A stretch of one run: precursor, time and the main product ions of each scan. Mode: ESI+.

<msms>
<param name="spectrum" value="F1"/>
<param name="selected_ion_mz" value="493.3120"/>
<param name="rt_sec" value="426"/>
<mz_values>493.3101 473.2867 463.2119 332.2772 332.1856 305.1877 290.0322 281.1674 275.1602 268.1636 221.1069 185.1331 167.0799 147.1250</mz_values>
<intensity_values>100.0 7.2 9.9 6.4 9.1 6.6 7.5 8.0 16.3 11.9 6.9 9.1 6.9 8.6</intensity_values>
</msms>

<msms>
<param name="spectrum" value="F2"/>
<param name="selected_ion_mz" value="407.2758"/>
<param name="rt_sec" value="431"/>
<mz_values>407.2732 405.3938 405.2599 361.1965 340.1271 325.9193 324.0732 294.0461 293.1345 276.9352 253.1081 201.0434 196.9136 169.0513</mz_values>
<intensity_values>100.0 5.0 31.1 3.8 5.0 6.1 4.7 3.5 3.5 3.5 3.8 4.5 3.5 4.8</intensity_values>
</msms>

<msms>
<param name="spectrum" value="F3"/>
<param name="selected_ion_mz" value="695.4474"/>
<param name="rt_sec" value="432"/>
<mz_values>693.3187 676.0312 481.1944 451.1317 414.9929 363.2195 362.2367 361.2342 361.1193 360.2220 360.1339 359.2181 263.1999 166.0890</mz_values>
<intensity_values>1.5 1.2 1.2 1.1 2.0 1.6 4.5 20.5 1.2 23.1 1.2 100.0 1.2 1.4</intensity_values>
</msms>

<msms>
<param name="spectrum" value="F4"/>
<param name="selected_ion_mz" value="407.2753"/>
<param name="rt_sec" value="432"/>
<mz_values>407.2739 405.2621 405.1164 393.1635 391.1816 375.1938 368.1844 357.0542 337.1928 273.9001 271.2032 193.0322 159.0260 145.0491</mz_values>
<intensity_values>100.0 23.8 3.3 3.0 3.6 3.0 4.0 3.3 3.7 3.1 3.9 3.9 3.0 4.0</intensity_values>
</msms>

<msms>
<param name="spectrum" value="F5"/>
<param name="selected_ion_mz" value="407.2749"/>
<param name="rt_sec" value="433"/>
<mz_values>407.2764 405.2594 385.0181 363.8849 361.1735 338.1791 338.0113 326.1709 319.0392 295.8434 281.0899 246.9877 201.0072 190.1418</mz_values>
<intensity_values>100.0 41.1 6.9 8.8 5.9 10.4 5.7 5.5 5.9 9.3 7.8 5.2 7.4 7.6</intensity_values>
</msms>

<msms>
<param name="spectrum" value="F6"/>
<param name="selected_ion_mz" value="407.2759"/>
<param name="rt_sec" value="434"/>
<mz_values>407.2768 405.2564 405.1742 374.6716 354.8235 344.3290 337.1838 328.9175 244.0513 212.9310 191.0126 185.0959 177.0564 123.1160</mz_values>
<intensity_values>100.0 57.0 6.5 8.4 7.2 10.6 6.5 8.7 8.4 8.0 10.6 9.1 8.7 9.1</intensity_values>
</msms>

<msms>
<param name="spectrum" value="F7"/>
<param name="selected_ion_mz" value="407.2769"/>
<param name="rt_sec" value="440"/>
<mz_values>407.2753 405.2730 405.2061 399.1460 370.6769 367.1752 359.7010 349.1898 344.1778 332.9803 269.1729 267.1358 258.9554 174.0050</mz_values>
<intensity_values>100.0 53.6 7.1 7.1 7.1 2.9 8.4 7.1 5.7 2.9 4.2 4.9 5.7 2.9</intensity_values>
</msms>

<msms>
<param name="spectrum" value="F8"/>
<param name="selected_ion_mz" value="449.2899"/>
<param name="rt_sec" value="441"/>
<mz_values>449.2908 447.2738 424.9179 413.8527 397.0836 337.1731 332.3715 315.9713 305.0541 283.1200 246.1413 245.0585 177.0328 133.0800</mz_values>
<intensity_values>100.0 7.6 4.6 5.1 4.6 8.3 5.1 8.1 5.3 5.3 4.6 5.1 6.7 5.1</intensity_values>
</msms>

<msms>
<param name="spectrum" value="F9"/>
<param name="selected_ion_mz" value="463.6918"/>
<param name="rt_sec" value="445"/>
<mz_values>463.6902 455.1749 453.2212 447.2694 446.2128 426.2745 426.1672 280.1353 242.1091 201.0782 166.0891 163.1507 130.0489 84.0394</mz_values>
<intensity_values>100.0 11.4 10.8 10.2 9.6 10.2 10.8 17.2 10.8 8.8 9.4 8.5 17.2 12.0</intensity_values>
</msms>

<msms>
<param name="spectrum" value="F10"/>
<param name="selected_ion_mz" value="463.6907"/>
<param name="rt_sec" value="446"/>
<mz_values>463.6913 459.2086 426.6803 426.1776 416.1707 406.8200 399.1797 383.6596 283.1188 230.0639 177.0336 130.0471 84.0436 76.0392</mz_values>
<intensity_values>100.0 18.3 17.4 26.6 12.5 10.1 8.5 24.2 8.9 8.9 12.2 26.6 24.7 15.5</intensity_values>
</msms>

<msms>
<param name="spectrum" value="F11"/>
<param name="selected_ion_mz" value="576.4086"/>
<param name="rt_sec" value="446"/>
<mz_values>576.4149 560.3817 559.3872 447.2596 366.0329 304.6952 277.2171 233.2074 233.1828 193.1192 165.0902 133.0863 121.0640 89.0554</mz_values>
<intensity_values>100.0 23.7 85.6 14.4 9.0 9.4 15.8 14.7 11.2 9.4 19.8 41.0 18.3 20.1</intensity_values>
</msms>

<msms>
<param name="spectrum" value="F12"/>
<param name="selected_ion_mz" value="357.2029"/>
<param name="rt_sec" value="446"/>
<mz_values>357.2035 355.1465 321.2453 288.9208 278.9666 253.1422 227.1244 219.0371 214.1186 213.0045 209.0707 179.1766 121.0638 91.0539</mz_values>
<intensity_values>100.0 12.0 9.4 8.6 11.6 9.0 12.4 8.2 8.2 10.1 13.1 10.1 20.2 10.5</intensity_values>
</msms>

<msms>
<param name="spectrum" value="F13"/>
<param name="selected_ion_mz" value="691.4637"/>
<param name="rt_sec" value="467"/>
<mz_values>691.4677 345.2423 327.1902 277.2141 255.1482 234.1891 233.1903 233.1676 177.1110 149.0944 147.0797 133.0843 90.0629 89.0600</mz_values>
<intensity_values>100.0 15.6 22.8 31.2 19.2 20.5 20.5 15.6 23.2 17.9 25.0 24.5 20.5 31.2</intensity_values>
</msms>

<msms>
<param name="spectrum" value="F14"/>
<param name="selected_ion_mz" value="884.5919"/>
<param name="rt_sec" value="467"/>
<mz_values>884.5950 867.5630 727.0043 593.2310 556.9920 491.1069 471.0100 277.2154 234.1970 233.1829 165.0960 155.0870 133.0856 89.0619</mz_values>
<intensity_values>100.0 7.5 7.5 7.0 7.3 7.5 11.0 10.0 9.3 14.0 11.2 7.0 23.5 25.0</intensity_values>
</msms>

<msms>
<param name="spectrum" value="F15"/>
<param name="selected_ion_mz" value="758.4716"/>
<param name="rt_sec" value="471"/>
<mz_values>758.4792 754.5214 523.2722 435.2253 331.1636 304.2390 298.0944 287.1458 234.1912 189.0597 155.0652 135.0901 134.0880 127.0308</mz_values>
<intensity_values>100.0 5.9 2.6 2.4 2.1 3.5 2.6 3.0 2.3 2.1 3.5 2.3 3.2 3.2</intensity_values>
</msms>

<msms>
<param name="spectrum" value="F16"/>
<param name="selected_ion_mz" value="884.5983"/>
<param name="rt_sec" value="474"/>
<mz_values>884.5952 867.5797 809.7601 737.4302 655.3445 654.4793 549.2640 489.0444 287.1040 233.1879 163.1117 147.0777 134.0775 133.0826</mz_values>
<intensity_values>100.0 9.9 9.6 11.2 9.9 9.6 10.2 8.4 8.7 41.3 7.8 14.6 7.8 16.8</intensity_values>
</msms>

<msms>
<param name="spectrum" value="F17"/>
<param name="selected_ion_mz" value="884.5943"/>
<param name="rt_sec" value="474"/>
<mz_values>884.5912 867.5756 601.6544 277.2094 275.2103 269.1567 259.1173 233.1886 229.0612 139.0707 135.0629 133.0811 117.0899 89.0618</mz_values>
<intensity_values>100.0 8.7 9.7 8.2 9.2 8.7 6.7 10.2 8.2 8.9 9.2 9.9 6.7 10.9</intensity_values>
</msms>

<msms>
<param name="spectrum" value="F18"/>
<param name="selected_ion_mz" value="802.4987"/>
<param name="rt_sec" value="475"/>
<mz_values>802.5023 799.5572 798.5617 795.0027 730.4132 680.0889 375.1960 287.1447 271.1514 266.1818 260.1186 215.0869 179.1384 163.1136</mz_values>
<intensity_values>100.0 6.2 6.8 3.8 4.4 3.3 5.6 6.1 3.7 3.8 4.0 3.5 5.9 4.0</intensity_values>
</msms>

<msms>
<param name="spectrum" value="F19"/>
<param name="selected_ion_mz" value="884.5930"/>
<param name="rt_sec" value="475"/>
<mz_values>884.5891 867.5398 693.4780 485.2744 344.9147 275.0466 233.1894 233.0738 219.1182 197.1097 163.0722 147.0808 133.0861 115.0545</mz_values>
<intensity_values>100.0 11.7 13.7 10.8 10.8 10.8 15.0 11.2 10.8 11.2 11.7 13.7 28.8 11.7</intensity_values>
</msms>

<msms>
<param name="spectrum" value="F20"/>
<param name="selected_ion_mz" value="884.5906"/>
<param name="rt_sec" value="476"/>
<mz_values>884.5929 867.5726 825.6314 639.3486 423.1061 277.2135 234.1912 209.1158 177.1239 165.0907 148.0834 147.0779 133.0845 89.0568</mz_values>
<intensity_values>100.0 9.9 6.2 5.8 7.1 8.1 9.4 6.4 9.2 6.0 6.2 6.0 23.6 12.6</intensity_values>
</msms>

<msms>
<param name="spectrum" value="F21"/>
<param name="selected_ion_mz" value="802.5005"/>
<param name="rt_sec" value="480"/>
<mz_values>802.5049 798.5353 781.5039 729.3980 567.2991 507.2548 315.1786 309.0152 289.9117 241.9624 200.1075 155.1117 155.0664 89.0590</mz_values>
<intensity_values>100.0 15.9 4.0 4.4 4.5 4.9 5.7 4.5 3.9 4.2 3.7 5.7 7.2 5.0</intensity_values>
</msms>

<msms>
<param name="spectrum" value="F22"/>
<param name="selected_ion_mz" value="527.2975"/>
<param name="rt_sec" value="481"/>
<mz_values>527.2927 525.2972 515.3588 505.2999 437.9448 403.2361 327.1018 281.1489 233.1863 165.0873 147.0776 133.0862 121.0671 89.0594</mz_values>
<intensity_values>100.0 15.3 14.4 7.3 6.7 10.2 6.7 6.4 23.8 8.4 7.3 16.4 15.3 13.8</intensity_values>
</msms>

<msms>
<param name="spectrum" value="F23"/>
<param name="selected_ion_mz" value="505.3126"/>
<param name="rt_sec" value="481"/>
<mz_values>487.3075 438.7656 428.0287 373.1153 281.1801 271.1494 264.0849 223.1776 207.1387 189.1275 145.0996 93.0699 89.0611 81.0670</mz_values>
<intensity_values>100.0 11.5 18.5 11.9 30.4 13.2 14.5 12.8 20.7 14.5 23.4 15.4 21.1 11.0</intensity_values>
</msms>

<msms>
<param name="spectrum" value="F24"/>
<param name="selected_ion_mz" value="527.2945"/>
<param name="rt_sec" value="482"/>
<mz_values>527.2966 525.2900 515.3860 515.3532 463.2509 335.1347 309.1714 247.1264 233.1901 191.1080 151.0965 131.0640 121.0634 89.0606</mz_values>
<intensity_values>100.0 26.8 17.4 33.3 13.6 12.7 13.6 22.5 24.9 25.3 16.0 12.7 18.3 23.9</intensity_values>
</msms>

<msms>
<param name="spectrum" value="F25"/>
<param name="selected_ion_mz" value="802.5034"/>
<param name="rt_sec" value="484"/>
<mz_values>802.5060 799.5508 798.5419 729.4068 729.2555 689.2446 633.1550 557.3668 418.8267 391.1909 315.1799 270.9068 252.1253 244.1184</mz_values>
<intensity_values>100.0 7.6 10.4 5.6 4.6 5.5 4.6 5.3 4.7 4.9 6.2 4.4 4.9 4.3</intensity_values>
</msms>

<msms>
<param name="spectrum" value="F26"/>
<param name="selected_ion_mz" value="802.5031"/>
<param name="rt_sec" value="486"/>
<mz_values>802.5019 800.4968 798.5461 794.7873 779.8364 729.4028 435.2254 394.1259 287.1574 276.1252 243.1220 233.1884 161.1260 80.9463</mz_values>
<intensity_values>100.0 3.9 18.8 3.4 3.4 4.2 4.3 3.4 4.4 3.7 4.4 5.9 4.4 3.7</intensity_values>
</msms>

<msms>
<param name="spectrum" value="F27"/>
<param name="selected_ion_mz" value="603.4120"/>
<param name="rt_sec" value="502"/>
<mz_values>603.4148 601.3729 492.2753 491.2786 414.8453 398.2568 327.2013 322.2471 277.2091 233.1877 133.0834 131.0711 89.0614 87.0425</mz_values>
<intensity_values>100.0 55.1 39.0 22.1 19.8 19.8 19.8 35.3 64.0 35.3 66.9 33.1 37.5 25.7</intensity_values>
</msms>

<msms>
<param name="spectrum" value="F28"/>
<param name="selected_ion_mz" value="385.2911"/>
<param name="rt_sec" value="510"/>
<mz_values>385.2936 371.2442 336.1037 308.9800 277.2141 271.1513 251.0824 250.9654 231.0412 174.0671 165.0924 121.0610 93.0743 89.0595</mz_values>
<intensity_values>100.0 5.2 6.7 7.8 4.6 17.0 3.8 6.1 6.9 5.2 10.9 5.5 7.8 18.2</intensity_values>
</msms>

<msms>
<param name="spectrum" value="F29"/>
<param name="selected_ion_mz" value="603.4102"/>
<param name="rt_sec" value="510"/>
<mz_values>603.4161 492.2901 491.2831 323.2505 321.2449 277.2172 254.1517 233.1862 211.1323 191.1005 177.1119 133.0841 121.0601 89.0608</mz_values>
<intensity_values>100.0 22.3 57.3 17.3 24.1 47.3 22.7 46.4 16.4 17.7 76.8 82.7 16.4 46.4</intensity_values>
</msms>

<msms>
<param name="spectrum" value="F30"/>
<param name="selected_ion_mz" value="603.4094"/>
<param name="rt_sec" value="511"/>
<mz_values>603.4185 492.2810 491.2911 403.2385 325.1458 277.2116 255.1756 253.1401 210.1205 209.1154 177.1099 147.0799 89.0611 80.9470</mz_values>
<intensity_values>100.0 15.6 21.1 18.1 16.1 66.8 22.1 20.6 21.6 39.7 66.8 38.2 38.2 15.1</intensity_values>
</msms>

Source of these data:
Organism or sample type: Citrus sinensis
Mass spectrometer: maXis 4G
Extract: ethanol (100%)
Material: leaf
Project: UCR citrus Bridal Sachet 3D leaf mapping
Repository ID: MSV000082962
